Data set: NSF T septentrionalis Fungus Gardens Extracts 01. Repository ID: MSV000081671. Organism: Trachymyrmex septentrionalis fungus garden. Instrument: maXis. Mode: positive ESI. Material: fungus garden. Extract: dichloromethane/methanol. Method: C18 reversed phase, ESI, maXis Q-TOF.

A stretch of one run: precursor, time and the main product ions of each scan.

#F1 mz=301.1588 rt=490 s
[
223.1123  100
301.1590  17
224.1145  15
195.0780  9
208.0916  9
194.0737  9
181.0654  7
190.0812  5
180.0921  4
205.1041  4
178.0795  4
207.0786  3
191.0861  3
206.1040  2
165.0716  2
181.0935  2
179.0865  2
]

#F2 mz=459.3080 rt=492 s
[
459.3073  100
191.1432  10
457.3538  6
260.1175  5
247.1314  4
399.1763  4
189.1588  3
385.1534  3
203.1013  3
357.1311  3
295.2397  3
362.2260  3
206.1239  3
206.9951  3
416.1330  2
361.1438  2
380.2268  2
379.2084  2
]

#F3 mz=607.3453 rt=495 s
[
607.3442  100
435.2032  4
551.3242  3
259.2365  3
379.1732  3
397.1758  3
604.3801  2
436.2022  2
411.3698  2
382.3057  2
185.1388  1
245.1733  1
380.1697  1
548.3576  1
294.1421  1
544.3565  1
463.2300  1
184.9472  1
]

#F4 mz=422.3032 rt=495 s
[
422.3005  100
404.2924  60
251.1426  42
405.2957  16
329.1873  16
223.1088  13
252.1486  9
406.2958  9
301.1564  7
171.1410  7
397.2310  5
250.0755  4
159.0750  4
332.1370  4
420.2111  4
323.1433  4
173.0929  4
344.1053  3
]

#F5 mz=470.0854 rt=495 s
[
303.0989  100
221.0203  43
188.0391  19
222.0281  18
234.0205  16
368.3486  13
206.0096  13
369.3661  12
228.0833  11
304.1093  9
252.0839  8
468.4505  7
222.1109  7
306.0901  7
244.0774  6
194.0216  6
327.1678  6
457.3119  6
]

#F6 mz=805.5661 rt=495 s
[
382.3096  100
383.3125  32
425.2812  10
384.3185  4
301.1604  3
424.2670  2
]

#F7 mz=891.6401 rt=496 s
[
382.3104  100
383.3119  34
191.1436  10
283.2626  9
510.3326  9
343.2094  6
515.3018  6
511.3426  6
344.2113  5
888.5583  5
384.3124  5
300.2335  4
416.2622  3
610.2772  3
446.1354  3
509.3026  3
686.7631  3
261.1603  3
]

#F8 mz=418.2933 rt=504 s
[
418.2917  100
306.1678  46
169.0958  19
194.0395  14
261.0329  10
304.1603  9
195.0484  8
181.9911  8
197.0918  8
364.0846  8
374.2106  8
278.1851  8
364.0301  8
191.1809  7
416.2790  7
330.3096  7
239.1054  6
349.1770  4
]

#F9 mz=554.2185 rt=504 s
[
191.1433  100
554.2185  97
387.2326  30
364.0840  26
192.1478  24
404.1143  23
406.1076  20
366.0725  19
551.6348  17
331.2177  16
227.1115  16
211.1193  16
451.1637  16
237.1281  15
249.1174  14
397.0582  14
390.3936  14
221.0766  12
]

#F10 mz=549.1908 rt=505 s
[
395.0556  100
228.0697  86
229.0724  28
397.0488  25
396.0470  24
297.2775  17
377.0479  17
379.0434  17
224.0161  16
167.9956  14
224.0818  13
184.0413  13
378.0397  11
267.0808  11
184.9789  10
379.2749  10
409.1404  10
261.1086  10
]

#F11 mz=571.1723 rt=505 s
[
571.1766  100
399.0304  36
377.0448  24
372.2191  18
354.3466  16
220.0567  15
234.1457  14
490.2812  13
404.1796  13
200.9645  12
267.2589  11
468.3024  11
316.9937  10
260.0056  10
394.7281  10
334.1196  10
505.3609  10
303.2726  10
]

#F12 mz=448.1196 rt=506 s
[
279.9318  100
199.9657  37
280.9240  10
430.2927  9
445.2434  8
261.9213  7
168.9883  6
191.1163  6
277.1586  5
429.4193  5
250.2162  5
295.2185  4
282.9484  4
201.9567  4
336.2061  4
181.0952  3
446.4274  3
]

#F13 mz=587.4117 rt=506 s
[
587.4131  100
470.3185  7
570.5341  7
569.5352  6
280.1544  6
530.3386  6
216.1362  6
244.1335  5
249.0886  5
358.2077  5
174.1211  5
530.3668  4
175.1379  4
239.0894  4
303.0868  4
294.1719  4
491.0338  4
551.5201  4
]

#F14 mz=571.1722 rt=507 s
[
571.1747  100
404.1863  50
569.5309  30
377.0410  18
399.0329  16
331.2174  12
244.0107  10
317.2520  9
569.4082  9
405.1835  8
295.1983  6
251.0957  5
310.1516  5
191.1427  5
203.0587  5
401.0167  5
280.1479  5
406.1926  5
]

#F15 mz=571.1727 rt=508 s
[
571.1709  100
569.5300  70
399.0303  52
377.0442  38
404.1865  30
333.2413  19
331.2164  19
313.2069  16
317.2557  15
569.4027  13
405.1909  11
379.0399  11
280.1482  11
332.2268  10
401.0316  9
213.0064  8
217.1165  8
337.2050  7
]

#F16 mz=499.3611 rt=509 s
[
499.3589  100
254.1374  9
335.2120  9
284.2601  8
279.2019  4
368.8286  4
229.9242  4
343.2025  4
468.2721  4
252.1203  4
497.3388  4
322.1749  4
297.1976  3
344.2087  3
316.0524  3
247.1949  3
345.2221  3
428.2598  3
]

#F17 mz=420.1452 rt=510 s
[
364.0818  100
253.1640  75
316.0818  40
254.1620  34
260.0194  31
365.0843  22
420.1428  21
211.1085  13
246.0634  13
197.1015  13
233.0470  12
221.1241  12
183.1229  12
262.0269  11
239.1447  10
318.0673  10
317.0842  10
366.0757  10
]

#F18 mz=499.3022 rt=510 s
[
499.3044  100
335.2184  6
387.2349  6
306.1409  5
177.0376  5
247.2046  4
336.1926  4
236.1308  4
225.1610  4
342.8502  4
418.0834  4
444.8316  4
181.1090  4
280.1341  4
299.1966  4
267.0061  3
351.2943  3
178.0361  3
]

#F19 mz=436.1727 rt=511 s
[
358.1266  100
332.1097  87
436.1759  67
333.1139  34
223.1120  24
359.1248  22
301.1573  19
302.1693  16
179.0798  11
207.1210  11
228.2337  11
206.0798  10
192.0988  10
283.2643  7
203.1407  7
360.1308  7
208.1151  7
185.0133  6
]

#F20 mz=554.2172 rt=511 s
[
239.1434  100
299.0627  16
240.1468  15
554.2164  12
223.0641  11
225.0421  11
285.0081  11
356.1169  9
355.0679  8
498.1537  7
356.0668  7
266.9975  6
300.0656  5
287.0008  5
357.0680  5
281.0515  4
316.0840  4
317.0859  3
]

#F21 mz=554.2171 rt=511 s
[
239.1425  100
355.0720  35
299.0614  29
225.0419  22
223.0629  20
240.1465  17
285.0117  17
554.2157  15
356.0713  14
266.9994  12
281.0512  12
498.1527  11
300.0583  9
227.0384  8
316.0878  7
286.0117  6
357.0645  5
225.0918  5
]

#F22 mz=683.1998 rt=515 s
[
350.2335  100
223.1239  91
349.2273  46
351.2445  24
224.1226  21
390.1095  20
373.1383  15
375.1537  15
381.1972  14
391.1106  13
356.1241  13
669.3291  11
332.2141  11
357.1310  11
337.1713  11
504.3442  10
331.2238  10
268.1519  10
]

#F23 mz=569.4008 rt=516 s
[
569.3994  100
268.1107  3
534.7375  3
566.3608  3
351.1654  2
425.6840  2
250.0352  2
312.1967  2
319.2408  2
283.2646  2
238.1180  2
295.2024  2
284.2648  2
567.3914  2
455.2496  2
513.2817  2
567.3630  2
394.2145  2
]

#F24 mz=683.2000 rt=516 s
[
223.1238  100
350.2377  46
349.2291  41
390.1087  25
297.2878  16
351.2498  14
221.1154  12
206.1625  10
186.0889  9
215.0639  9
426.3293  9
181.1062  9
282.1501  8
388.1483  8
295.9658  8
375.1638  8
202.1679  8
498.1994  8
]

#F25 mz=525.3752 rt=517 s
[
525.3752  100
360.2188  39
523.3204  13
361.2233  9
359.2152  9
493.2167  9
391.1877  6
307.0349  5
494.2272  5
181.1193  4
248.0912  4
399.2375  4
386.1286  4
308.0433  4
413.0566  3
273.1294  3
379.1900  3
465.3621  3
]

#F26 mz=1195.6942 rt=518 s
[
1195.6899  100
604.5352  16
458.2867  13
1193.9102  11
705.9073  10
339.2924  8
221.1283  8
1134.1740  8
603.5270  8
910.5199  7
766.5452  7
440.2843  7
694.2417  7
293.1665  7
308.1463  7
1009.0162  7
1164.6560  7
203.1035  7
]

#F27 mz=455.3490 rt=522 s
[
455.3480  100
437.3428  40
453.4681  16
393.3225  14
379.0923  14
193.1000  13
351.2541  12
271.2585  12
359.3309  12
191.1273  11
452.4680  11
227.1455  10
438.3451  9
384.3250  8
453.2846  6
395.1750  6
450.2672  5
]

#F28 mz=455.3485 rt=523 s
[
455.3477  100
231.0895  15
184.0785  14
413.2625  13
200.1231  13
310.9784  11
348.2576  11
359.3520  11
335.1449  10
437.3390  9
387.2514  9
245.0087  9
437.2171  7
415.1900  7
412.9129  5
]

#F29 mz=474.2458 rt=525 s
[
418.1829  100
191.1422  93
474.2502  61
419.1889  48
173.1353  11
225.1299  9
324.1364  9
175.1140  9
211.1065  7
192.1542  7
293.1945  7
472.4196  6
403.2497  6
236.1450  6
325.1352  5
309.2269  5
449.6658  5
295.2001  5
]

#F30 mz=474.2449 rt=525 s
[
474.2445  100
418.1811  97
191.1432  86
419.1870  28
192.1522  22
173.1382  16
225.1263  12
324.1396  9
420.1680  8
429.4263  7
358.9388  7
362.1199  6
471.3358  6
299.1459  6
382.2680  6
285.1051  5
268.0826  5
274.0637  5
]

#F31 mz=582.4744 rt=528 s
[
368.3522  100
369.3567  21
582.4749  15
169.1231  12
279.2208  12
395.3640  12
259.1523  12
328.3345  10
370.3580  10
211.1517  10
394.3704  10
444.1510  9
420.1819  9
385.2999  9
527.3076  8
251.1358  8
381.2692  8
439.2562  8
]

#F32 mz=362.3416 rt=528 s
[
362.3385  100
263.2338  29
245.2272  28
224.1982  26
280.2661  26
360.3608  15
219.2099  14
246.2284  11
252.2383  11
193.1641  10
281.2647  9
306.3300  9
211.1820  9
264.2723  9
194.1899  9
264.2427  9
203.1779  9
265.2335  8
]

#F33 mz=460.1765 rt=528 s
[
237.1282  100
356.1146  36
222.1054  27
209.1324  26
238.1309  24
293.1902  23
460.1765  12
239.1337  9
404.1130  9
357.1204  7
210.1357  7
179.0847  7
279.1727  6
358.1093  6
237.1655  5
382.1283  5
215.1405  5
315.2884  4
]

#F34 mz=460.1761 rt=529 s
[
237.1280  100
356.1126  34
357.1151  29
209.1355  25
238.1329  20
222.1050  19
293.1865  17
294.1959  12
215.1486  10
209.0982  8
311.1931  8
189.1225  7
223.1105  6
312.2163  6
181.0961  6
210.1365  6
270.1168  6
440.3323  6
]

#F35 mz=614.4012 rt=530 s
[
239.1435  100
399.2704  29
343.2043  17
240.1464  10
191.1406  10
400.2667  8
192.1438  6
447.2653  6
612.3030  6
296.2056  5
212.1160  5
408.2600  4
369.2237  4
296.2711  4
321.2257  4
519.3146  4
443.1593  4
238.1401  4
]

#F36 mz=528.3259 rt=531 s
[
209.1311  100
362.0759  35
405.2169  27
251.1545  25
211.0579  23
525.3854  21
245.1684  20
355.2046  20
210.1353  18
252.1433  18
277.1548  18
266.2570  17
298.0245  15
194.1115  15
240.1551  15
317.0580  15
226.1242  15
178.0776  14
]

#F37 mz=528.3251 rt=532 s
[
209.1330  100
210.1354  47
251.1439  32
329.1883  30
362.0763  18
252.1454  16
225.1283  16
525.4534  12
446.2171  12
355.2103  11
194.1069  10
397.1951  9
165.0752  9
265.0518  9
180.1029  9
167.0747  8
181.1013  8
315.1729  8
]

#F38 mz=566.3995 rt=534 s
[
191.1441  100
239.1436  66
399.2642  59
192.1463  26
351.2643  20
240.1479  16
401.2753  15
281.1543  14
267.1346  12
353.2663  12
429.2751  11
295.2057  10
193.1586  9
223.1215  8
359.2034  8
255.1729  8
409.2874  8
213.0279  7
]

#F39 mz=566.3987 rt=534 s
[
191.1432  100
399.2708  46
239.1448  28
295.2057  22
351.2671  12
400.2703  12
337.2144  8
359.2087  7
343.2094  7
240.1474  6
401.2661  6
283.2920  5
191.2285  5
416.2612  5
310.3103  5
429.2767  5
354.2479  4
419.1232  4
]

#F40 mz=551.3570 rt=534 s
[
551.3499  100
471.2070  52
439.2307  52
185.0771  39
231.1776  35
495.1111  20
534.3365  19
472.2030  17
543.8967  16
247.1165  14
549.3513  14
297.1972  13
309.1294  13
312.0917  13
296.1066  13
533.3402  12
297.0800  12
438.3422  12
]

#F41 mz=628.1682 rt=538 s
[
191.1421  100
311.0757  25
628.1674  22
308.1514  17
315.0645  12
192.1578  12
369.1841  11
464.1693  10
255.0113  10
345.1101  10
396.2786  9
582.3906  9
179.0659  9
240.1187  8
441.2928  8
519.2800  8
191.0743  8
244.1402  8
]

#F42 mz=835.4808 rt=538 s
[
835.4800  100
663.3184  1
259.1746  1
575.5157  1
814.5123  1
741.4934  1
337.2830  1
826.4595  1
607.3089  1
779.4498  1
815.5123  1
]

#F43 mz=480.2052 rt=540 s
[
295.2071  100
398.2117  44
296.2135  27
313.2159  24
399.2143  21
225.1325  20
261.2242  13
419.2934  8
316.0173  8
217.2041  8
270.9449  7
197.1330  6
239.1535  6
314.2461  6
251.1195  6
297.2014  6
257.1520  6
277.2778  6
]

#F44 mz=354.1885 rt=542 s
[
354.1885  100
228.0484  44
268.0769  11
283.0987  5
230.0572  4
270.0914  3
212.0608  3
229.0559  3
311.3109  3
227.1776  3
269.1167  3
306.2196  3
269.0817  3
285.8736  3
228.1521  2
277.0048  2
205.1282  2
201.9603  2
]

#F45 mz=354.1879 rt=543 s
[
354.1880  100
228.0485  44
229.0489  18
268.0765  14
269.0821  6
254.1251  4
283.1025  3
202.1412  3
169.9889  3
297.1221  3
351.1614  2
295.1433  2
293.1596  2
282.1007  2
352.2147  2
202.0242  2
230.1107  2
165.0725  2
]

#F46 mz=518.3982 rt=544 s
[
295.2054  100
247.2070  31
296.2104  23
191.1439  19
251.0447  15
239.1442  13
248.2078  7
297.1873  6
377.1862  6
217.1649  5
167.9956  4
298.1813  3
187.0829  3
179.0697  3
351.2702  3
295.7728  3
417.1884  3
311.2032  2
]

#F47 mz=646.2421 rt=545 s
[
438.1738  100
646.2457  19
439.1762  15
440.1763  9
361.9737  6
241.1132  4
404.1826  3
225.1105  3
643.4727  3
213.1131  3
516.1015  3
377.2170  3
568.4154  3
275.0622  3
643.3674  2
391.2083  2
306.0804  2
221.0388  2
]

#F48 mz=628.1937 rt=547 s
[
355.0712  100
299.0613  65
285.0108  52
223.0634  44
225.0439  39
356.0697  37
359.0266  23
266.1358  22
281.0513  20
300.0590  20
357.0635  20
303.0194  16
267.0014  14
360.0299  14
286.0163  10
227.0182  9
361.0219  9
341.0245  9
]

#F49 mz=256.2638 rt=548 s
[
256.2616  100
202.1421  19
228.2272  14
170.1031  12
228.1117  11
]

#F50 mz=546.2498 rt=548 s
[
231.1742  100
546.2489  22
293.1757  16
490.1845  9
232.1765  9
294.1778  5
396.1447  4
491.1956  4
397.1516  3
391.2828  3
175.1054  3
377.1701  3
295.1908  3
208.0006  3
351.1599  2
489.3201  2
533.3404  2
176.1179  2
]

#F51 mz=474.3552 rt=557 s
[
474.3542  100
362.2305  46
363.2299  10
197.0838  4
344.2213  4
250.1018  4
230.0732  3
178.1643  3
217.1088  3
286.2206  3
472.4693  3
216.0760  3
198.0902  3
292.7968  3
193.1458  2
365.1914  2
293.0383  2
375.1213  2
]

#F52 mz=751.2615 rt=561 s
[
223.1223  100
418.2955  98
417.2894  82
419.2993  54
390.1093  50
413.2662  34
399.2773  28
364.3578  23
441.2008  19
224.1282  18
748.5725  17
606.5539  16
356.1178  16
584.2769  16
443.2208  15
420.3075  12
414.2666  11
442.2083  11
]

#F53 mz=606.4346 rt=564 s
[
606.4382  100
322.1752  78
276.1591  66
295.2040  50
258.1452  49
336.1764  48
235.1305  33
434.2869  33
217.1228  30
547.2984  29
277.1609  27
603.9224  24
496.2960  21
364.1714  21
289.0760  21
325.1577  20
337.1820  19
339.0222  19
]

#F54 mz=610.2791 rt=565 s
[
295.2054  100
296.2092  20
610.2809  19
356.1119  13
217.1581  9
281.1542  7
443.2917  5
554.2182  5
189.1286  3
316.0827  2
297.2136  2
239.1400  2
289.0820  2
]

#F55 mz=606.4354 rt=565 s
[
295.2050  100
276.1592  29
336.1809  15
322.1646  14
258.1507  11
443.2931  9
217.1574  8
356.1136  8
434.2916  7
554.2236  6
277.1614  6
281.1599  6
606.4404  5
289.0791  5
190.1214  4
218.1224  4
435.2893  4
217.1204  4
]

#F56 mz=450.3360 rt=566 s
[
450.3372  100
368.2581  18
369.2635  2
370.2613  1
191.1447  1
218.1636  1
389.6807  1
352.2289  1
368.3526  1
290.2130  1
302.9941  1
393.2899  1
219.1509  1
234.1465  1
216.9284  1
447.3321  1
]

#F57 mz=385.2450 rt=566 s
[
273.1190  100
385.2460  28
275.1185  9
274.1189  9
231.0988  7
276.0994  5
233.0976  4
329.1904  4
305.1865  4
201.0333  4
325.1794  3
310.0437  3
343.8388  3
255.0752  3
338.3547  3
]

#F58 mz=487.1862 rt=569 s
[
320.2011  100
268.0252  99
321.2099  82
264.1378  82
256.0213  79
487.1792  57
306.1874  48
290.1555  43
251.0634  41
304.1709  40
269.0241  39
257.0303  39
305.1767  38
270.0231  29
216.1721  28
209.0841  27
337.0883  26
287.0389  25
]

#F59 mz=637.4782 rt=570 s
[
423.2870  100
381.2737  83
223.1422  74
465.3327  49
269.1477  41
553.4209  39
270.1537  37
252.1177  36
441.2888  35
335.2756  34
363.2626  32
205.1388  31
525.3514  30
311.1538  29
353.2052  27
251.1359  25
335.1971  23
283.1598  19
]

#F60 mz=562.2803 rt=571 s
[
247.2058  100
248.2094  22
356.1156  12
562.2794  12
310.3107  7
395.2939  7
282.2788  7
506.2200  5
233.1547  4
357.1169  4
189.1281  4
231.1747  4
339.2324  4
396.3000  3
191.1431  2
]
